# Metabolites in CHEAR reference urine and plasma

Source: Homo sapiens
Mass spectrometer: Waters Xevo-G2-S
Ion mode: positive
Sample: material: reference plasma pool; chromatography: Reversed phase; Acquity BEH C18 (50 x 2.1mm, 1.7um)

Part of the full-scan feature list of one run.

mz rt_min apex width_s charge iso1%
191.075 5.79 7.6e2 3 - -
273.711 5.79 4.9e2 6 - -
133.023 5.79 4.3e2 7 - -
128.063 5.81 2.9e3 5 - -
655.152 5.81 1.5e3 5 - -
278.104 5.81 5.3e2 7 - -
233.083 5.81 4.2e2 10 - -
377.064 5.81 4.0e2 6 - -
279.039 5.82 7.7e3 4 - -
273.767 5.82 1.5e3 5 - -
139.055 5.82 8.7e2 6 - -
233.072 5.82 7.0e2 9 - -
181.032 5.82 4.3e2 12 - -
579.157 5.84 4.1e5 5 1 18
579.465 5.84 1.8e5 4 - -
301.074 5.84 1.5e5 5 1 6
579.770 5.84 5.5e4 5 - -
280.703 5.84 2.4e4 7 - -
301.297 5.84 2.2e4 4 - -
563.188 5.84 6.6e3 5 - -
580.087 5.84 4.7e3 9 - -
581.206 5.84 1.2e3 4 - -
564.158 5.84 4.7e2 6 - -
557.176 5.86 3.1e5 4 1 15
557.478 5.86 1.2e5 4 - -
280.917 5.86 7.3e3 5 - -
280.491 5.86 3.5e3 8 - -
369.261 5.86 2.8e3 5 - -
857.247 5.86 1.7e3 7 - -
858.264 5.86 9.2e2 3 - -
370.271 5.86 5.1e2 5 - -
282.105 5.86 4.4e2 11 - -
858.294 5.86 4.2e2 3 - -
280.276 5.86 4.0e2 8 - -
857.224 5.87 1.2e3 7 1 49
369.281 5.87 6.8e2 5 - -
841.281 5.87 5.9e2 5 - -
420.159 5.89 1.4e6 4 - -
420.422 5.89 8.5e5 4 - -
421.162 5.89 8.1e5 4 - -
421.425 5.89 5.4e5 3 - -
420.683 5.89 4.3e5 3 - -
421.683 5.89 3.7e5 3 - -
420.916 5.89 3.2e5 3 - -
420.629 5.89 2.4e5 3 - -
421.935 5.89 2.4e5 3 2 62
420.893 5.89 1.2e5 3 - -
420.946 5.89 9.0e4 3 - -
422.696 5.89 8.5e4 3 - -
263.098 5.89 3.7e4 3 - -
419.154 5.89 5.8e2 5 - -
184.036 5.89 4.1e2 4 - -
337.112 5.93 8.4e2 7 - -
309.091 5.93 7.3e2 7 - -
275.078 5.93 3.9e2 21 - -
309.084 5.95 6.8e2 19 - -
118.085 5.95 6.2e2 7 - -
265.095 5.95 5.4e2 4 - -
353.103 5.95 4.6e2 3 - -
160.088 6.00 2.1e3 39 - -
302.075 6.00 1.8e3 4 1 9
302.096 6.03 5.9e2 5 - -
149.070 6.03 4.7e2 8 - -
118.086 6.05 7.2e2 7 - -
258.114 6.07 1.1e3 8 - -
415.091 6.07 5.1e2 24 - -
286.192 6.08 4.5e3 4 - -
415.100 6.08 5.4e2 14 - -
143.062 6.10 7.0e2 38 - -
311.184 6.12 4.3e4 3 1 8
333.166 6.12 2.2e4 3 - -
309.089 6.12 5.2e2 7 - -
279.479 6.13 3.6e3 5 - -
286.113 6.13 5.0e2 5 - -
257.108 6.15 8.0e3 34 - -
285.118 6.15 1.4e3 8 1 15
219.047 6.15 7.2e2 7 - -
376.257 6.17 1.8e5 3 1 18
376.506 6.17 5.0e4 3 - -
393.285 6.17 4.9e4 3 - -
256.183 6.17 1.7e3 7 - -
143.058 6.17 5.0e2 8 - -
258.128 6.17 4.1e2 9 - -
256.174 6.18 1.1e3 10 - -
118.090 6.18 5.0e2 17 - -
194.113 6.18 3.9e2 12 - -
337.110 6.20 1.2e3 12 - -
557.178 6.22 1.1e3 7 - -
123.045 6.24 7.1e2 4 - -
309.084 6.24 6.1e2 10 - -
279.047 6.24 4.0e2 8 - -
303.120 6.29 9.3e4 7 1 5
163.076 6.29 7.5e4 7 1 4
303.343 6.29 1.3e4 8 - -
118.066 6.29 4.2e3 7 1 5
581.203 6.29 1.9e3 6 - -
123.047 6.29 1.2e3 3 - -
105.034 6.29 1.1e3 6 - -
258.113 6.31 8.7e2 10 - -
583.250 6.31 4.5e2 7 - -
302.079 6.34 6.5e2 5 - -
160.097 6.36 8.5e2 3 - -
365.126 6.36 4.8e2 10 - -
198.185 6.37 5.3e3 3 - -
194.117 6.37 6.2e2 10 - -
200.201 6.39 7.0e2 3 - -
275.097 6.39 4.1e2 15 - -
258.108 6.41 6.4e2 8 - -
300.206 6.43 6.4e4 3 - -
143.058 6.44 5.5e2 11 - -
356.233 6.46 1.3e3 6 - -
268.182 6.49 5.3e2 4 - -
316.116 6.49 4.3e2 3 - -
337.102 6.53 1.6e6 5 1 5
149.060 6.53 1.1e6 6 1 5
337.339 6.53 9.1e5 5 1 0
149.217 6.53 5.7e5 5 1 1
337.573 6.53 4.9e5 5 - -
338.004 6.53 3.4e5 4 - -
337.522 6.53 2.9e5 4 - -
149.373 6.53 2.9e5 5 - -
337.780 6.53 2.5e5 4 - -
337.760 6.53 1.8e5 4 - -
118.066 6.53 1.8e5 5 - -
338.257 6.53 1.7e5 4 - -
149.161 6.53 1.7e5 5 - -
149.497 6.53 1.5e5 5 - -
149.340 6.53 1.4e5 4 - -
337.808 6.53 1.4e5 4 - -
149.656 6.53 1.2e5 4 - -
149.530 6.53 9.5e4 4 - -
338.494 6.53 7.3e4 4 - -
149.812 6.53 6.7e4 4 - -
118.205 6.53 3.9e4 4 - -
149.968 6.53 1.9e4 4 - -
338.727 6.53 1.9e4 3 - -
353.078 6.53 1.4e4 6 - -
123.045 6.53 1.4e4 5 1 3
105.035 6.53 7.9e3 5 - -
354.106 6.53 4.1e2 8 - -
376.177 6.55 5.7e2 4 - -
279.237 6.55 5.5e2 10 - -
355.085 6.55 4.5e2 9 - -
651.221 6.57 2.8e4 6 - -
651.543 6.57 7.8e2 4 - -
615.192 6.58 2.1e3 8 - -
392.235 6.58 1.9e3 3 - -
270.201 6.58 1.8e3 5 - -
653.239 6.58 7.0e2 10 - -
616.181 6.58 5.2e2 8 - -
651.571 6.58 4.2e2 8 - -
315.123 6.60 1.7e4 12 - -
332.152 6.60 3.0e3 9 - -
651.267 6.60 2.2e3 10 - -
316.121 6.60 9.3e2 8 - -
316.138 6.60 7.9e2 7 - -
333.162 6.60 4.6e2 8 - -
303.123 6.60 4.3e2 7 - -
323.128 6.62 1.1e3 4 - -
315.353 6.62 5.9e2 5 - -
332.131 6.62 4.9e2 6 - -
323.156 6.63 1.2e3 5 - -
669.391 6.63 7.5e2 8 - -
281.117 6.63 4.1e2 8 - -
669.364 6.65 2.9e3 6 1 35
667.343 6.65 1.5e3 6 - -
669.325 6.65 1.3e3 7 1 41
669.350 6.67 3.7e3 5 - -
160.088 6.67 2.0e3 53 1 12
669.401 6.67 8.3e2 4 1 35
615.232 6.67 5.3e2 12 - -
668.359 6.67 4.8e2 9 - -
321.133 6.67 4.0e2 5 - -
224.119 6.70 1.4e3 5 - -
616.192 6.70 6.1e2 18 - -
258.113 6.70 4.4e2 4 - -
651.196 6.72 2.6e3 12 - -
615.196 6.72 1.9e3 19 - -
339.135 6.72 5.5e2 8 - -
615.170 6.73 7.4e2 10 - -
301.077 6.75 1.0e3 17 - -
365.136 6.75 9.1e2 6 - -
454.305 6.77 1.6e4 3 - -
339.118 6.77 1.1e3 6 - -
494.332 6.77 9.3e2 6 - -
332.155 6.79 1.2e3 9 1 27
316.135 6.79 7.2e2 14 - -
353.062 6.79 5.0e2 8 - -
282.197 6.80 1.0e4 3 1 11
337.995 6.82 5.4e2 8 - -
316.127 6.84 9.6e2 12 - -
343.218 6.84 6.2e2 5 - -
149.377 6.84 5.4e2 6 - -
321.244 6.86 1.7e3 4 - -
651.265 6.86 9.2e2 6 - -
651.224 6.87 3.7e3 9 - -
303.241 6.87 7.4e2 8 - -
118.089 6.87 5.1e2 25 - -
615.186 6.91 1.3e3 13 - -
520.338 6.93 9.3e4 3 1 10
366.139 6.93 1.1e4 5 - -
542.324 6.93 4.4e3 6 - -
543.318 6.93 7.2e2 4 - -
566.331 6.93 6.3e2 6 - -
545.381 6.93 5.6e2 3 - -
282.196 6.93 5.5e2 10 - -
163.076 6.94 1.2e5 4 - -
365.380 6.94 7.5e4 3 - -
679.254 6.94 3.6e3 8 1 25
643.262 6.94 6.8e2 3 - -
119.068 6.94 5.3e2 4 - -
123.054 6.94 4.6e2 7 - -
544.347 6.96 3.0e3 8 - -
160.097 6.96 8.2e2 14 - -
295.069 6.98 3.5e5 5 1 12
295.290 6.98 1.6e5 3 - -
284.212 6.98 8.5e4 12 1 13
295.510 6.98 5.3e4 3 - -
284.429 6.98 1.1e4 8 - -
235.037 6.98 2.0e3 3 - -
680.277 6.98 6.3e2 8 - -
144.067 6.98 4.6e2 7 - -
652.048 6.98 4.2e2 6 - -
651.101 6.98 4.1e2 6 1 43
651.075 6.99 1.2e3 6 - -
376.245 6.99 8.9e2 4 - -
679.293 6.99 8.5e2 9 - -
353.072 6.99 8.3e2 7 - -
615.197 6.99 8.1e2 5 - -
183.035 6.99 4.0e2 7 - -
342.221 7.01 1.3e3 3 - -
496.340 7.03 3.0e4 3 - -
679.230 7.03 1.2e3 10 - -
219.053 7.03 5.0e2 26 - -
145.079 7.03 4.9e2 7 - -
143.062 7.04 8.1e2 14 - -
365.134 7.06 9.3e5 8 - -
365.379 7.06 5.1e5 7 - -
365.623 7.06 2.5e5 7 - -
366.132 7.06 2.2e5 7 - -
366.315 7.06 1.5e5 6 - -
366.069 7.06 1.4e5 6 - -
365.572 7.06 1.3e5 6 - -
365.840 7.06 1.1e5 5 - -
366.565 7.06 1.0e5 5 - -
365.819 7.06 8.1e4 6 - -
365.868 7.06 6.3e4 6 - -
366.809 7.06 5.2e4 5 - -
366.375 7.06 5.1e4 6 - -
123.045 7.06 2.5e4 6 1 4
367.053 7.06 1.5e4 5 - -
367.298 7.06 5.3e3 5 - -
367.143 7.06 4.8e3 10 - -
708.328 7.06 3.7e3 10 - -
709.262 7.06 2.3e3 9 - -
381.361 7.06 1.0e3 6 - -
643.196 7.06 7.4e2 14 - -
77.039 7.06 5.6e2 6 - -
163.075 7.08 6.0e5 8 1 5
163.240 7.08 2.9e5 8 1 0
118.066 7.08 2.3e5 6 1 3
163.404 7.08 1.1e5 6 - -
118.205 7.08 7.1e4 6 - -
163.534 7.08 2.5e4 6 - -
105.034 7.08 2.0e4 7 1 5
163.699 7.08 1.4e4 6 - -
286.216 7.08 4.5e2 11 - -
165.090 7.08 4.1e2 17 - -
707.281 7.09 1.0e5 6 1 45
381.109 7.09 2.7e4 6 1 12
707.621 7.09 1.2e4 5 - -
163.862 7.09 3.7e3 5 - -
123.187 7.09 1.1e3 6 - -
382.093 7.09 6.5e2 8 - -
79.054 7.09 5.5e2 6 - -
517.285 7.11 4.6e3 5 - -
517.316 7.11 6.7e2 6 - -
644.232 7.11 6.0e2 20 - -
160.079 7.11 5.0e2 8 - -
344.143 7.11 4.3e2 5 - -
281.110 7.11 4.2e2 13 - -
496.337 7.13 4.6e5 3 1 11
496.622 7.13 2.2e5 3 - -
518.320 7.13 4.0e4 3 1 6
343.153 7.13 1.1e4 8 - -
497.378 7.13 6.7e3 4 1 8
518.613 7.13 2.6e3 3 - -
459.249 7.13 1.3e3 3 - -
618.259 7.13 6.3e2 4 - -
360.193 7.13 5.3e2 8 1 30
150.053 7.13 4.4e2 6 - -
281.101 7.15 5.6e2 16 - -
618.248 7.15 4.4e2 8 - -
679.254 7.17 2.8e3 22 1 34
335.130 7.17 1.1e3 6 - -
280.314 7.17 4.4e2 12 - -
339.117 7.17 4.0e2 5 - -
281.092 7.17 3.9e2 11 - -
651.203 7.18 6.6e2 8 - -
91.054 7.18 4.3e2 7 - -
257.108 7.22 1.1e4 8 1 13
301.145 7.23 1.8e3 6 - -
544.334 7.23 1.8e3 8 - -
679.224 7.23 1.4e3 28 1 49
522.353 7.25 5.7e4 4 - -
301.160 7.25 5.4e2 6 - -
523.365 7.27 2.9e3 7 - -
444.304 7.27 4.9e2 8 - -
332.153 7.29 5.2e2 12 - -
119.071 7.29 4.6e2 6 - -
149.060 7.30 5.7e4 29 - -
643.221 7.30 8.7e2 23 - -
219.058 7.30 6.1e2 7 - -
653.356 7.32 3.6e4 4 1 33
337.574 7.32 3.5e3 23 - -
651.221 7.32 1.2e3 11 - -
680.268 7.32 8.8e2 15 - -
615.189 7.32 8.4e2 11 - -
143.061 7.32 6.0e2 19 - -
655.400 7.32 5.4e2 5 - -
337.257 7.34 1.0e3 21 - -
367.138 7.34 7.5e2 14 - -
679.212 7.34 4.9e2 10 - -
651.179 7.34 4.0e2 10 - -
402.356 7.35 7.0e2 4 - -
332.147 7.35 5.3e2 11 - -
332.330 7.37 6.0e2 6 - -
508.383 7.37 4.0e2 4 - -
679.278 7.39 1.0e3 9 - -
353.077 7.39 9.1e2 18 - -
510.360 7.39 8.5e2 8 - -
280.310 7.39 5.3e2 24 - -
337.292 7.39 4.7e2 20 - -
343.154 7.40 2.9e3 9 1 12
303.229 7.40 8.2e2 6 - -
280.315 7.40 4.6e2 6 - -
343.160 7.42 3.1e3 13 - -
473.270 7.42 9.1e2 6 - -
303.247 7.42 6.0e2 6 - -
473.285 7.44 2.0e3 9 1 18
651.214 7.44 9.1e2 13 - -
634.455 7.44 8.2e2 7 - -
118.088 7.44 5.3e2 19 - -
473.256 7.44 5.3e2 7 - -
284.326 7.44 4.5e2 5 - -
281.105 7.44 4.5e2 11 - -
652.235 7.44 4.5e2 12 - -
546.395 7.46 1.4e3 4 - -
287.234 7.46 1.2e3 8 - -
306.250 7.46 5.7e2 7 - -
414.313 7.46 4.6e2 8 - -
279.230 7.46 4.6e2 16 - -
381.133 7.46 3.9e2 13 - -
299.230 7.48 7.3e2 8 - -
287.246 7.48 6.7e2 6 - -
327.232 7.48 5.7e2 9 - -
119.071 7.48 4.1e2 6 - -
458.377 7.48 4.0e2 8 - -
368.268 7.49 1.4e3 3 - -
414.325 7.49 9.4e2 3 - -
458.368 7.49 6.7e2 8 - -
344.159 7.49 4.5e2 10 - -
279.233 7.49 4.2e2 17 - -
546.417 7.49 4.1e2 8 - -
305.253 7.51 1.5e3 12 - -
458.345 7.51 9.0e2 9 - -
343.139 7.51 7.5e2 7 - -
290.091 7.53 2.0e3 5 - -
160.097 7.53 7.3e2 9 - -
473.275 7.53 6.4e2 5 - -
546.370 7.53 4.5e2 8 - -
164.081 7.54 2.3e3 5 - -
150.064 7.54 2.2e3 23 - -
651.224 7.54 1.1e3 9 - -
367.145 7.54 6.3e2 10 - -
303.127 7.54 4.5e2 8 - -
366.097 7.54 4.4e2 5 - -
339.094 7.54 4.0e2 12 - -
279.523 7.59 7.8e2 10 - -
185.059 7.59 4.7e2 6 - -
219.061 7.59 4.3e2 9 - -
281.113 7.59 4.3e2 22 - -
633.094 7.59 4.1e2 4 - -
263.096 7.61 2.7e6 4 - -
263.305 7.61 1.5e6 4 - -
264.099 7.61 1.0e6 4 - -
263.513 7.61 8.9e5 4 - -
263.893 7.61 6.9e5 4 - -
264.306 7.61 6.9e5 4 - -
263.466 7.61 6.0e5 3 - -
263.677 7.61 4.8e5 4 - -
263.720 7.61 3.4e5 4 - -
263.694 7.61 3.0e5 4 - -
265.106 7.61 2.3e5 4 - -
183.036 7.61 8.8e4 3 1 6
587.108 7.61 5.5e4 5 1 13
152.063 7.61 7.2e3 5 - -
372.096 7.61 7.2e3 4 1 18
587.419 7.61 4.6e3 4 - -
181.021 7.61 4.6e3 4 1 11
